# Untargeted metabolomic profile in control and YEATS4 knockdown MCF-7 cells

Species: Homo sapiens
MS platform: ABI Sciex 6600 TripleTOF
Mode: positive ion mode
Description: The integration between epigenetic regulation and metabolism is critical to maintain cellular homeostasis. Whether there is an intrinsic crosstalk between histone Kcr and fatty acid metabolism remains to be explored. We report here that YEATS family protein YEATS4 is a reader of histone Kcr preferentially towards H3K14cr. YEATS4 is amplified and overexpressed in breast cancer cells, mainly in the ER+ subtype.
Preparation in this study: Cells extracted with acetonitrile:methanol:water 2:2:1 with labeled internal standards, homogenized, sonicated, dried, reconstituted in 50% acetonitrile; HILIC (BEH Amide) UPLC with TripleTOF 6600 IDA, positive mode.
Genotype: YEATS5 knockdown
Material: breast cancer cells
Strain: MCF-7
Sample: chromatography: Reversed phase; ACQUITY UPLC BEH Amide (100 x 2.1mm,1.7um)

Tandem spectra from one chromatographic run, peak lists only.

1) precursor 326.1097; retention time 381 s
mz | INTENSITY
46.9104 | 33
59.0555 | 33
75.9971 | 33
84.0455 | 100
110.0744 | 33
120.0887 | 33
124.0386 | 33
130.0561 | 67
133.0721 | 33
134.0466 | 33
179.0364 | 67
193.0698 | 67
211.0752 | 100
245.0826 | 100

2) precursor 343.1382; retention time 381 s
mz | INTENSITY
43.0193 | 16
57.0351 | 16
61.0297 | 47
67.9906 | 16
70.0677 | 63
71.0428 | 16
84.0842 | 47
85.0340 | 78
91.0395 | 100
97.0311 | 47
127.0905 | 63
145.0616 | 31
163.0700 | 31
244.1770 | 31

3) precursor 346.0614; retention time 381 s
mz | INTENSITY
70.0689 | 100
98.9858 | 35
116.0695 | 18
126.0581 | 18
148.0662 | 24
171.1153 | 24
173.0141 | 24
181.0371 | 18
193.0386 | 18
199.9769 | 24
217.0089 | 24
227.0241 | 18
245.1222 | 24
253.0067 | 18

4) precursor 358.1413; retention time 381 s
mz | INTENSITY
55.0197 | 3
60.0848 | 4
75.0445 | 5
86.0974 | 22
98.9914 | 4
101.0279 | 3
104.1092 | 88
125.0031 | 10
166.0627 | 4
175.0665 | 4
184.0791 | 100
340.1347 | 4
341.1178 | 5
358.1395 | 7

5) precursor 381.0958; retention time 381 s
mz | INTENSITY
59.0555 | 4
74.0701 | 4
105.1154 | 9
112.0412 | 4
129.1058 | 4
133.0445 | 9
136.0734 | 4
179.0515 | 9
180.0118 | 9
196.0061 | 9
264.0856 | 9
305.1007 | 9
365.1174 | 100
381.0974 | 31

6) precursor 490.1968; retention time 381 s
mz | INTENSITY
84.0468 | 6
85.0120 | 3
102.0560 | 11
129.1010 | 3
130.0529 | 11
131.0597 | 6
133.0575 | 3
147.0828 | 8
148.0628 | 100
183.0281 | 3
206.1126 | 3
209.0892 | 6
212.0810 | 3
226.9966 | 3

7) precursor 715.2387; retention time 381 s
mz | INTENSITY
130.0593 | 3
148.0662 | 6
258.7504 | 3
261.0932 | 3
293.1234 | 3
308.1128 | 3
340.1451 | 3
358.1874 | 3
365.1174 | 6
433.1331 | 6
455.2721 | 40
550.3119 | 6
568.3358 | 6
715.2376 | 100

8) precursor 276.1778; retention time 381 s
mz | INTENSITY
60.0609 | 19
70.0677 | 50
72.0843 | 9
74.0628 | 69
84.0455 | 19
100.0780 | 28
112.0903 | 23
114.0569 | 14
115.0919 | 28
116.0740 | 55
130.1090 | 14
146.0874 | 27
158.0996 | 82
175.1260 | 100

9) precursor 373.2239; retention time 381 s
mz | INTENSITY
60.0434 | 13
70.0654 | 9
72.0831 | 9
78.0221 | 13
84.0855 | 22
116.0740 | 17
129.1058 | 100
142.0995 | 9
147.0845 | 9
190.0626 | 9
198.0913 | 17
215.1167 | 9
218.0059 | 9
240.1508 | 13

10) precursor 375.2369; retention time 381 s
mz | INTENSITY
70.0642 | 45
71.0712 | 15
84.0829 | 76
86.0987 | 30
115.0919 | 30
129.1058 | 61
130.0930 | 45
147.1152 | 100
161.0644 | 30
201.1312 | 76
220.0129 | 30
260.2061 | 45
304.1735 | 45
330.1091 | 30

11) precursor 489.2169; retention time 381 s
mz | INTENSITY
70.0654 | 11
84.0416 | 11
89.0604 | 11
101.0717 | 21
104.1064 | 11
115.0874 | 11
118.9640 | 11
129.1138 | 21
130.0545 | 43
146.1894 | 11
147.0760 | 100
184.0848 | 11
233.8206 | 11
242.0952 | 11

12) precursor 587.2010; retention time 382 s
mz | INTENSITY
40.9299 | 7
43.9889 | 7
56.8919 | 7
86.0987 | 7
104.1135 | 7
105.9022 | 7
139.9981 | 7
147.0743 | 7
149.9928 | 7
194.1081 | 7
212.2324 | 7
218.2736 | 7
221.0313 | 14
280.1027 | 100

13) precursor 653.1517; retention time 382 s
mz | INTENSITY
131.0517 | 4
213.1219 | 4
249.2274 | 4
259.1100 | 4
280.1050 | 8
305.3757 | 4
345.1111 | 4
346.0490 | 90
352.0696 | 8
364.0681 | 4
389.3170 | 4
524.1085 | 8
635.1277 | 26
653.1505 | 100

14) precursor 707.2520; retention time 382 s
mz | INTENSITY
155.1168 | 4
190.8792 | 4
199.1292 | 4
344.1666 | 4
346.0568 | 8
348.0649 | 4
352.0485 | 4
365.1147 | 100
366.1251 | 4
374.0438 | 4
400.0689 | 8
635.1348 | 8
653.1541 | 12
653.3480 | 8

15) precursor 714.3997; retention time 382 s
mz | INTENSITY
46.9942 | 5
159.0871 | 5
183.1555 | 10
201.2209 | 5
222.1171 | 5
243.1438 | 5
246.9055 | 5
266.8655 | 5
340.2021 | 5
347.1662 | 5
365.1255 | 10
567.3345 | 15
618.2864 | 10
714.3959 | 100

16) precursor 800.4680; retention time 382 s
mz | INTENSITY
97.9483 | 50
165.9939 | 50
184.0714 | 50
248.1326 | 50
265.2265 | 50
335.3386 | 50
402.7043 | 50
476.8391 | 50
480.2979 | 50
493.0680 | 50
509.2894 | 100
543.4431 | 50
545.6830 | 50
714.3846 | 100

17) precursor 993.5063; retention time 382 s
mz | INTENSITY
59.9955 | 33
168.1592 | 33
186.7947 | 33
198.2476 | 33
234.1216 | 33
266.3262 | 67
330.0912 | 33
340.1581 | 33
348.1751 | 33
474.5403 | 33
576.3039 | 67
752.4181 | 67
859.5084 | 67
993.4937 | 100

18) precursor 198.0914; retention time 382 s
mz | INTENSITY
54.9873 | 15
55.8935 | 15
56.0533 | 15
61.9035 | 15
71.9650 | 18
81.0438 | 18
97.0006 | 18
98.9774 | 100
134.0026 | 18
135.0671 | 18
137.9735 | 18
153.0739 | 18
163.0556 | 18
181.0636 | 18

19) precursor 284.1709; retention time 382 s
mz | INTENSITY
70.0677 | 100
73.0288 | 7
76.0216 | 4
81.0375 | 4
85.0327 | 4
86.0961 | 11
97.9107 | 4
110.0818 | 7
125.0031 | 7
126.0565 | 11
138.0742 | 7
184.0772 | 7
187.1079 | 34
221.1066 | 7

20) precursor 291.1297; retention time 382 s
mz | INTENSITY
58.0682 | 50
59.0673 | 75
83.0628 | 50
99.0460 | 50
116.0210 | 50
129.0723 | 50
142.0358 | 100
144.0208 | 50
171.0840 | 50
171.9989 | 50
187.1137 | 50
188.0607 | 50
195.0844 | 50
273.1257 | 100

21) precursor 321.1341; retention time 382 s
mz | INTENSITY
43.0110 | 10
44.0504 | 10
58.9076 | 10
61.0791 | 10
74.0060 | 20
102.0404 | 20
110.0788 | 20
148.0491 | 100
157.0710 | 29
175.0256 | 20
177.0468 | 20
201.0376 | 20
229.0274 | 20
321.1294 | 20

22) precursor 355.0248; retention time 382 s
mz | INTENSITY
70.0654 | 19
132.0721 | 11
143.0862 | 33
157.1010 | 19
160.0653 | 74
169.1009 | 19
201.0914 | 41
204.9983 | 11
247.1021 | 82
251.0078 | 28
265.0251 | 95
295.0032 | 100
309.0188 | 69
355.0292 | 47

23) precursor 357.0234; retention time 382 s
mz | INTENSITY
98.0846 | 20
99.0935 | 20
132.0672 | 33
143.0879 | 50
157.0939 | 20
160.0653 | 43
187.0810 | 27
197.9608 | 20
201.0914 | 33
247.1021 | 97
253.0067 | 35
267.0216 | 37
296.9980 | 100
311.0058 | 89

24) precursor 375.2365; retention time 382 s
mz | INTENSITY
70.0666 | 67
84.0855 | 67
86.1000 | 67
129.1058 | 67
130.0882 | 67
140.0846 | 67
147.1169 | 67
156.1056 | 67
158.0943 | 67
160.0671 | 67
175.1260 | 67
201.1272 | 100
247.1021 | 67
304.1808 | 100

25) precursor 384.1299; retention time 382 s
mz | INTENSITY
136.0636 | 3
162.0844 | 6
192.0538 | 4
206.0722 | 4
234.0699 | 6
252.0843 | 100
384.1268 | 5

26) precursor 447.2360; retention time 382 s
mz | INTENSITY
47.9879 | 5
70.0689 | 5
71.0878 | 10
85.1040 | 10
133.0542 | 5
140.1262 | 10
192.0615 | 10
203.1573 | 21
234.0764 | 10
252.0799 | 86
273.1281 | 10
384.1268 | 10
429.2255 | 10
447.2385 | 100

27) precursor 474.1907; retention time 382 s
mz | INTENSITY
284.1083 | 3
327.1335 | 100
345.1450 | 5
474.1913 | 7

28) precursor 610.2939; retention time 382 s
mz | INTENSITY
56.9110 | 3
134.8353 | 3
147.0743 | 5
171.0914 | 3
184.0791 | 3
193.8282 | 3
213.1281 | 3
302.1352 | 5
309.1003 | 5
327.1309 | 18
355.0928 | 13
415.0543 | 5
474.2097 | 5
610.2994 | 100

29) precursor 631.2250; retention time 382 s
mz | INTENSITY
97.0311 | 6
148.9979 | 6
201.0395 | 6
241.8067 | 6
242.1652 | 6
270.0847 | 6
272.1720 | 6
280.1003 | 12
324.1308 | 18
330.0887 | 100
355.0822 | 12
526.0246 | 12
610.3098 | 24
621.8489 | 12

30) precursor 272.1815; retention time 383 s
mz | INTENSITY
60.0567 | 12
70.0656 | 100
75.0289 | 12
98.0612 | 12
112.0906 | 12
116.0758 | 30
123.0580 | 12
150.9914 | 12
158.0982 | 12
165.9943 | 12
175.1227 | 18
178.9974 | 12
197.0587 | 12
255.1669 | 18

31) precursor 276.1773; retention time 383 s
mz | INTENSITY
60.0567 | 32
70.0656 | 70
72.0832 | 12
74.0606 | 41
84.0444 | 17
100.0783 | 33
112.0891 | 17
115.0892 | 28
116.0728 | 62
130.1029 | 12
146.0844 | 28
158.0947 | 67
175.1246 | 100
276.1752 | 28

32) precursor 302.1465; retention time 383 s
mz | INTENSITY
68.0522 | 3
70.0644 | 3
84.0470 | 3
86.0611 | 100
116.0773 | 3
130.0548 | 3
132.0724 | 19
143.0866 | 68
156.0831 | 3
171.0790 | 7
173.0959 | 3
245.1250 | 10

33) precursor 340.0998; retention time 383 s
mz | INTENSITY
70.0656 | 40
76.0402 | 20
85.0446 | 60
86.0650 | 80
89.0753 | 20
102.0548 | 20
107.9997 | 20
110.0511 | 20
131.0456 | 100
143.0900 | 80
155.0909 | 40
193.0371 | 60
257.1102 | 60
322.0779 | 40

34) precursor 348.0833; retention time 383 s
mz | INTENSITY
40.9623 | 34
61.0255 | 5
66.9230 | 5
69.0097 | 5
84.0483 | 9
97.0285 | 18
98.9875 | 18
136.0639 | 100
148.0648 | 9
164.9945 | 14
193.0312 | 9
247.1248 | 9
250.0585 | 9
289.9232 | 9

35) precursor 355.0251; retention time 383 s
mz | INTENSITY
70.0667 | 20
143.0849 | 59
157.1014 | 13
160.0693 | 44
201.0958 | 19
205.0029 | 13
207.0160 | 14
247.1005 | 100
251.0106 | 24
258.1591 | 15
265.0235 | 19
295.0016 | 68
309.0220 | 48
355.0275 | 59

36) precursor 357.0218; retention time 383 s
mz | INTENSITY
70.0679 | 18
86.0650 | 13
99.0966 | 13
132.0708 | 13
141.1048 | 13
143.0849 | 38
160.0675 | 35
201.0998 | 22
247.1005 | 100
253.0118 | 18
267.0177 | 39
296.9963 | 69
311.0140 | 51
357.0216 | 40

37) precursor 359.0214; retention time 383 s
mz | INTENSITY
56.0545 | 17
68.0499 | 17
70.0656 | 26
132.0708 | 26
143.0849 | 46
157.1031 | 26
160.0640 | 43
184.0757 | 26
201.0939 | 51
247.0961 | 58
269.0171 | 35
299.0002 | 73
313.0148 | 100
359.0266 | 43

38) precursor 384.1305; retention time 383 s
mz | INTENSITY
136.0656 | 2
162.0830 | 6
188.0631 | 2
206.0788 | 3
234.0748 | 6
252.0850 | 100
384.1333 | 6

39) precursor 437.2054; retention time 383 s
mz | INTENSITY
84.0457 | 17
87.0601 | 9
120.0644 | 9
126.0584 | 100
130.0516 | 9
138.0613 | 13
199.0761 | 13
200.0609 | 17
204.0923 | 22
216.0995 | 25
217.0923 | 49
234.1178 | 22
252.0783 | 88
384.1250 | 17

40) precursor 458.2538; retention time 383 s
mz | INTENSITY
70.0656 | 50
71.0489 | 25
72.0832 | 25
129.1046 | 50
156.0814 | 75
169.0666 | 75
172.1173 | 50
197.1120 | 75
216.1057 | 50
312.1924 | 50
343.1853 | 100
361.2001 | 75
371.2017 | 50
440.2353 | 50

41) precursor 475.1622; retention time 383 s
mz | INTENSITY
86.0963 | 3
86.9526 | 3
90.9097 | 3
126.0268 | 3
133.0594 | 3
193.0195 | 3
197.1139 | 3
231.1064 | 6
327.1368 | 46
328.1366 | 100
345.1407 | 6
346.1597 | 6
458.2558 | 12
475.1601 | 27

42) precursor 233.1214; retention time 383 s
mz | INTENSITY
58.9973 | 40
70.0703 | 20
76.0255 | 40
83.0630 | 20
84.0496 | 100
85.0666 | 20
86.0702 | 20
96.0481 | 60
99.0588 | 20
100.0263 | 20
102.0563 | 20
104.0794 | 20
142.0546 | 60
170.0365 | 60

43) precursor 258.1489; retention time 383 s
mz | INTENSITY
60.0817 | 9
71.0750 | 2
86.0989 | 25
98.9875 | 2
104.1095 | 100
125.0034 | 32
166.0667 | 7
184.0776 | 12

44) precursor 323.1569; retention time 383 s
mz | INTENSITY
60.0828 | 14
84.0483 | 11
85.0459 | 11
86.0976 | 24
104.1095 | 100
125.0018 | 43
126.0600 | 14
130.0548 | 53
131.0488 | 14
138.0580 | 14
166.0667 | 18
177.0379 | 74
184.0776 | 19
288.0788 | 11

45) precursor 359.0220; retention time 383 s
mz | INTENSITY
58.0673 | 29
86.0624 | 29
130.0516 | 29
131.0472 | 43
143.0849 | 72
153.0674 | 29
157.0996 | 29
160.0693 | 43
171.0826 | 43
247.1049 | 43
269.0240 | 58
298.9978 | 100
313.0123 | 72
359.0186 | 97

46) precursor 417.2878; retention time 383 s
mz | INTENSITY
60.0828 | 3
84.0844 | 1
86.0989 | 3
100.1134 | 1
130.0901 | 7
175.1469 | 1
189.1613 | 9
201.1317 | 3
229.1365 | 1
245.1228 | 1
287.1659 | 1
290.1913 | 1
299.0002 | 1
417.2887 | 100

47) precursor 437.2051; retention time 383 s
mz | INTENSITY
84.0470 | 15
87.0627 | 9
120.0767 | 9
126.0568 | 65
130.0901 | 12
138.0580 | 6
143.0883 | 6
154.0513 | 12
175.0744 | 9
204.0923 | 32
216.0974 | 20
217.0923 | 52
234.1178 | 24
417.2801 | 100

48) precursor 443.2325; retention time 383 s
mz | INTENSITY
70.0632 | 67
84.0457 | 33
116.0758 | 67
125.0726 | 33
181.1057 | 67
207.8864 | 67
227.1178 | 100
249.1216 | 67
251.1064 | 67
310.1595 | 67
328.1671 | 67
340.9162 | 67
430.8557 | 67
443.2304 | 100

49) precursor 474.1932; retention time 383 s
mz | INTENSITY
284.1280 | 2
327.1343 | 100
345.1407 | 4
474.1986 | 4

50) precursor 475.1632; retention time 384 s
mz | INTENSITY
70.0667 | 2
150.8706 | 2
213.0938 | 2
217.9981 | 2
259.0699 | 5
265.8180 | 2
268.2224 | 2
327.1292 | 66
328.1340 | 100
342.9224 | 5
345.1537 | 5
346.1518 | 7
431.1329 | 5
475.1631 | 55

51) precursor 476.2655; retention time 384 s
mz | INTENSITY
74.0642 | 5
133.0935 | 5
134.0502 | 7
175.1283 | 7
195.0888 | 5
229.1365 | 7
231.1042 | 5
284.1304 | 7
302.1457 | 5
327.1266 | 12
328.1391 | 16
329.1327 | 16
330.1942 | 7
476.2666 | 100

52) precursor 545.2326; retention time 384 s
mz | INTENSITY
168.1614 | 9
192.0426 | 5
199.1118 | 5
201.0759 | 5
213.0958 | 9
243.1488 | 9
256.1354 | 9
260.2044 | 9
299.2093 | 9
327.1317 | 100
399.2354 | 9
476.2574 | 23
527.2128 | 9
527.3386 | 9

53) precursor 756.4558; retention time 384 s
mz | INTENSITY
83.0822 | 20
110.0732 | 20
174.7881 | 20
175.8245 | 20
310.1199 | 20
327.1266 | 60
329.8725 | 20
345.1537 | 20
347.2509 | 20
353.1340 | 20
380.0319 | 20
545.2216 | 40
545.3561 | 40
756.4577 | 100

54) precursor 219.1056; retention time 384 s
mz | INTENSITY
42.0369 | 13
44.0515 | 19
56.0514 | 6
70.0667 | 6
82.0707 | 13
84.0470 | 100
85.0303 | 13
89.9222 | 6
90.0568 | 19
98.9818 | 19
110.0599 | 13
128.0750 | 25
130.0580 | 13
156.0673 | 19

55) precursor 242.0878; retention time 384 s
mz | INTENSITY
60.0828 | 28
71.0738 | 5
80.9744 | 4
86.0963 | 100
98.9874 | 5
104.1095 | 63
106.9913 | 18
125.0050 | 35
137.0032 | 55
164.9981 | 13
166.0685 | 58
183.0152 | 4
184.0776 | 88
242.0914 | 5

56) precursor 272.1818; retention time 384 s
mz | INTENSITY
60.0577 | 10
70.0655 | 100
86.0989 | 10
98.0626 | 7
112.0876 | 23
116.0758 | 39
151.0519 | 10
166.0667 | 20
175.1264 | 18
178.9917 | 10
184.0757 | 17
195.1261 | 10
213.1327 | 10
255.1534 | 10

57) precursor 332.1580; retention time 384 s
mz | INTENSITY
70.0679 | 100
98.0626 | 19
104.1095 | 19
116.0803 | 19
123.0564 | 75
152.0432 | 19
153.0795 | 19
155.0909 | 19
157.0890 | 19
171.1194 | 19
181.1056 | 19
185.0265 | 19
203.0376 | 28
287.0635 | 38

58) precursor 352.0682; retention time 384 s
mz | INTENSITY
86.0976 | 40
120.0105 | 60
174.0253 | 40
179.0481 | 40
205.0652 | 40
205.9980 | 60
223.0233 | 100
227.0500 | 60
257.0538 | 40
261.0552 | 40
278.0186 | 40
301.0620 | 60
307.0438 | 100
335.0409 | 80

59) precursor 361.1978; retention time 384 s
mz | INTENSITY
70.0667 | 35
100.0530 | 17
112.0920 | 20
115.0891 | 15
116.0727 | 19
158.0982 | 60
169.0629 | 13
172.1135 | 11
173.0977 | 8
175.1245 | 42
198.0938 | 8
215.1213 | 40
343.1852 | 9
361.1974 | 100

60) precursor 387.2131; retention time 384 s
mz | INTENSITY
70.0667 | 18
100.0544 | 10
112.0891 | 27
115.0891 | 10
116.0727 | 18
158.0964 | 27
169.0684 | 10
172.1154 | 10
175.1282 | 18
215.1234 | 38
343.1826 | 14
346.0524 | 18
361.1974 | 100
387.2188 | 30

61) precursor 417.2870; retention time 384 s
mz | INTENSITY
60.0828 | 3
84.0831 | 1
86.0976 | 4
100.1190 | 1
130.0869 | 4
189.1651 | 16
201.1297 | 1
227.1114 | 1
229.1215 | 1
245.1250 | 2
287.1659 | 1
290.1936 | 1
399.2719 | 2
417.2915 | 100

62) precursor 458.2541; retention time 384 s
mz | INTENSITY
70.0655 | 6
84.0792 | 6
88.0463 | 6
116.0727 | 6
127.0877 | 6
169.1378 | 9
189.1613 | 6
197.1198 | 6
201.1277 | 6
308.1455 | 9
343.1930 | 9
361.2027 | 31
417.2943 | 82
458.2497 | 100

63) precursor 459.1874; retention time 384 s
mz | INTENSITY
116.0743 | 4
123.0579 | 6
143.0361 | 4
225.0891 | 6
226.0748 | 9
239.0723 | 6
243.1005 | 14
277.1358 | 6
339.1435 | 15
358.1350 | 13
397.1713 | 9
432.8562 | 6
441.1822 | 9
459.1888 | 100

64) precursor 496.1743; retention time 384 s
mz | INTENSITY
105.1099 | 6
130.0484 | 6
136.0475 | 6
151.8596 | 6
158.1512 | 6
190.8816 | 6
202.0535 | 6
349.1127 | 13
358.1430 | 13
363.0106 | 13
367.1324 | 25
459.1858 | 61
478.1515 | 19
496.1791 | 100

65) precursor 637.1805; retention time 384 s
mz | INTENSITY
119.1161 | 5
146.0215 | 5
164.0139 | 5
240.1818 | 5
282.3257 | 5
308.0962 | 5
330.0920 | 100
349.1153 | 5
368.7012 | 5
410.2733 | 5
460.2344 | 5
469.9176 | 5
496.1697 | 10
496.2887 | 5

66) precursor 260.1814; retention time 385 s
mz | INTENSITY
55.0552 | 15
70.0667 | 100
71.0607 | 22
74.0243 | 15
84.0444 | 15
86.0989 | 15
88.0925 | 15
98.9804 | 42
100.9914 | 15
104.1109 | 48
106.1180 | 15
115.0922 | 37
116.0773 | 22
127.0053 | 22

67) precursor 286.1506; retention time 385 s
mz | INTENSITY
56.0514 | 10
67.0450 | 10
70.0679 | 100
71.0643 | 21
72.0808 | 10
81.0389 | 10
84.0844 | 10
86.0598 | 31
103.0439 | 21
112.0236 | 21
127.0877 | 52
151.0398 | 21
185.0494 | 21
189.0917 | 31

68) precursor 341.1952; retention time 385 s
mz | INTENSITY
70.0679 | 100
80.0488 | 10
84.0418 | 10
91.0531 | 21
93.0473 | 10
98.0626 | 10
104.9083 | 10
115.0891 | 10
126.0631 | 21
127.0940 | 10
129.1061 | 21
147.0883 | 21
213.1245 | 31
244.1446 | 51

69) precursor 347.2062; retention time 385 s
mz | INTENSITY
70.0667 | 25
82.0313 | 25
84.0805 | 82
86.0611 | 25
98.9846 | 25
115.0349 | 25
129.1077 | 70
130.0933 | 51
147.1207 | 100
172.0767 | 25
173.0977 | 25
186.0334 | 25
197.0389 | 25
347.2037 | 63

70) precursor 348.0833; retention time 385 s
mz | INTENSITY
40.9632 | 5
84.0509 | 4
85.0277 | 7
97.0340 | 5
98.9874 | 7
111.0781 | 4
129.1157 | 4
130.1093 | 4
136.0655 | 100
164.9981 | 7
171.9974 | 4
188.0072 | 4
260.9167 | 4
294.0464 | 4

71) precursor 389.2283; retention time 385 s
mz | INTENSITY
70.0655 | 33
71.0702 | 16
72.0832 | 33
79.8779 | 16
111.0440 | 33
115.0891 | 33
129.1077 | 33
136.0639 | 49
158.0964 | 49
175.1264 | 100
187.1122 | 66
235.9945 | 33
273.1287 | 33
274.1958 | 96

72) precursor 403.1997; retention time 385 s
mz | INTENSITY
70.0667 | 100
109.0772 | 25
112.0891 | 50
117.0803 | 50
148.0717 | 50
171.1212 | 75
175.1264 | 100
176.1247 | 50
199.1098 | 75
272.0938 | 50
288.1694 | 50
290.1577 | 50
344.2013 | 50
385.2220 | 50

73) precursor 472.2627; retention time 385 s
mz | INTENSITY
79.9106 | 8
114.0587 | 8
129.1029 | 46
130.0564 | 8
147.0780 | 16
211.1288 | 16
226.1276 | 32
244.1380 | 16
258.1161 | 16
259.1060 | 16
343.7738 | 16
357.1968 | 16
455.2132 | 16
472.2664 | 100

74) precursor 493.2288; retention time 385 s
mz | INTENSITY
70.0714 | 13
81.8862 | 6
156.0778 | 6
158.1247 | 6
168.0721 | 13
169.1378 | 6
184.0814 | 6
185.1068 | 6
204.0843 | 6
235.1188 | 6
239.0658 | 6
290.1505 | 19
346.0576 | 100
493.2221 | 26

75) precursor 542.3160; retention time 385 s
mz | INTENSITY
77.0065 | 33
80.0488 | 33
136.0672 | 67
147.1172 | 33
171.0789 | 33
189.8519 | 33
227.1093 | 33
244.1688 | 67
299.1436 | 67
301.2010 | 67
303.0478 | 33
330.0792 | 67
374.0501 | 67
524.1097 | 100

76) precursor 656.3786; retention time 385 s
mz | INTENSITY
72.0856 | 6
250.1496 | 6
267.9140 | 6
288.0406 | 6
309.0936 | 6
330.1099 | 6
349.0418 | 6
352.0546 | 6
363.4391 | 6
374.0365 | 6
444.1865 | 6
498.7149 | 6
542.3278 | 12
656.3777 | 100

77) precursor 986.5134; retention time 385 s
mz | INTENSITY
313.9753 | 8
374.0175 | 8
396.2420 | 8
531.3706 | 8
572.7951 | 8
592.6030 | 8
623.3757 | 8
637.0148 | 8
656.2913 | 16
656.8746 | 8
679.0813 | 8
680.7120 | 8
968.4551 | 16
986.5137 | 100

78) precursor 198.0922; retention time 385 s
mz | INTENSITY
54.9874 | 40
57.0352 | 20
71.9520 | 20
74.0630 | 20
82.0032 | 20
95.0576 | 20
96.0619 | 40
98.9762 | 100
110.0614 | 20
123.0875 | 20
140.0483 | 20
152.0847 | 20
153.0742 | 40
163.1331 | 20

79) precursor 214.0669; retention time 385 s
mz | INTENSITY
46.0330 | 33
55.0198 | 67
56.9652 | 33
70.0679 | 100
71.0678 | 67
72.0856 | 67
82.9810 | 67
94.0450 | 33
98.9776 | 33
110.0614 | 33
110.9774 | 67
112.0429 | 33
169.0720 | 33
187.9242 | 33

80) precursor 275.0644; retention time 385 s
mz | INTENSITY
70.0667 | 16
70.8784 | 8
81.0427 | 8
83.0629 | 16
84.0817 | 8
98.9762 | 8
109.0611 | 8
110.0569 | 8
112.1128 | 8
113.0045 | 100
129.0662 | 16
130.0531 | 16
153.1038 | 8
262.2008 | 16

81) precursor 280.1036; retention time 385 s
mz | INTENSITY
41.0397 | 9
57.0713 | 14
71.0725 | 9
86.0989 | 23
104.1094 | 69
122.0746 | 9
130.0531 | 9
149.0274 | 82
150.0327 | 73
202.0575 | 14
216.1386 | 14
221.0255 | 100
262.1962 | 18
280.1032 | 34

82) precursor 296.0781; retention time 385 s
mz | INTENSITY
41.0316 | 25
46.0702 | 75
59.0480 | 50
86.0989 | 50
87.0443 | 25
102.0931 | 25
104.1123 | 100
131.0117 | 25
134.0875 | 25
149.0325 | 100
150.0258 | 50
180.1008 | 25
221.0276 | 50
262.1894 | 50

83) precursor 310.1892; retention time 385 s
mz | INTENSITY
70.0655 | 28
76.0230 | 40
78.0186 | 100
84.0444 | 57
118.0173 | 20
126.0583 | 10
130.0531 | 27
144.0278 | 12
146.0096 | 32
162.0257 | 10
164.0210 | 36
181.0583 | 9
213.1306 | 23
235.0691 | 14

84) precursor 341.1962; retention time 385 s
mz | INTENSITY
70.0679 | 100
78.0223 | 60
84.0470 | 40
98.0667 | 40
116.0757 | 60
118.0219 | 40
126.0630 | 40
130.0547 | 60
146.0147 | 40
147.0848 | 40
164.0246 | 60
181.0507 | 40
193.9891 | 40
244.1379 | 80

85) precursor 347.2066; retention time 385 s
mz | INTENSITY
44.0524 | 11
60.0468 | 11
84.0830 | 89
101.1128 | 17
102.0534 | 22
129.1061 | 100
130.0916 | 69
147.1189 | 66
159.0768 | 11
171.0476 | 11
183.0854 | 11
200.1084 | 11
218.1620 | 17
234.1650 | 17

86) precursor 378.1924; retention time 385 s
mz | INTENSITY
67.0495 | 7
70.0667 | 7
84.0856 | 7
86.0650 | 7
94.0314 | 20
96.0508 | 7
110.0732 | 20
134.1103 | 20
135.0886 | 13
178.0903 | 13
179.1120 | 13
223.1156 | 100
234.1478 | 13
241.1236 | 13

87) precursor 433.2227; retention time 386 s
mz | INTENSITY
112.0875 | 27
115.0876 | 41
116.0772 | 27
158.0592 | 41
175.1226 | 100
212.1182 | 27
213.1285 | 27
223.1135 | 27
231.1105 | 41
238.0954 | 27
273.1356 | 72
287.1396 | 27
391.2029 | 27
398.1829 | 27

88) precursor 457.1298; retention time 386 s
mz | INTENSITY
45.0335 | 15
81.0338 | 29
117.0544 | 29
156.0795 | 29
213.1285 | 29
218.1640 | 29
243.1026 | 29
359.1516 | 73
396.1104 | 29
414.1251 | 29
421.1068 | 29
430.8613 | 29
433.2245 | 58
439.1182 | 100

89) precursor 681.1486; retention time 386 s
mz | INTENSITY
48.9016 | 6
182.0752 | 6
189.2192 | 6
218.0229 | 6
222.9078 | 6
310.1469 | 6
341.1444 | 6
349.9428 | 12
359.1436 | 6
374.0445 | 100
382.7818 | 6
457.1611 | 6
544.2176 | 6
664.4710 | 12

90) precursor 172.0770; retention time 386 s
mz | INTENSITY
44.0524 | 100
52.9546 | 50
55.0177 | 50
56.0492 | 100
69.0563 | 50
79.0560 | 50
79.9834 | 50
81.0756 | 50
82.0325 | 100
93.0459 | 100
100.0445 | 100
124.0905 | 100
126.0946 | 100
128.0448 | 100

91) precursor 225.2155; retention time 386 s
mz | INTENSITY
57.0352 | 7
69.0353 | 14
70.0679 | 21
78.0409 | 7
82.0605 | 7
82.9989 | 14
84.0470 | 14
86.1002 | 14
96.0853 | 100
101.0111 | 14
139.1251 | 14
165.1497 | 14
165.9869 | 14
207.1594 | 14
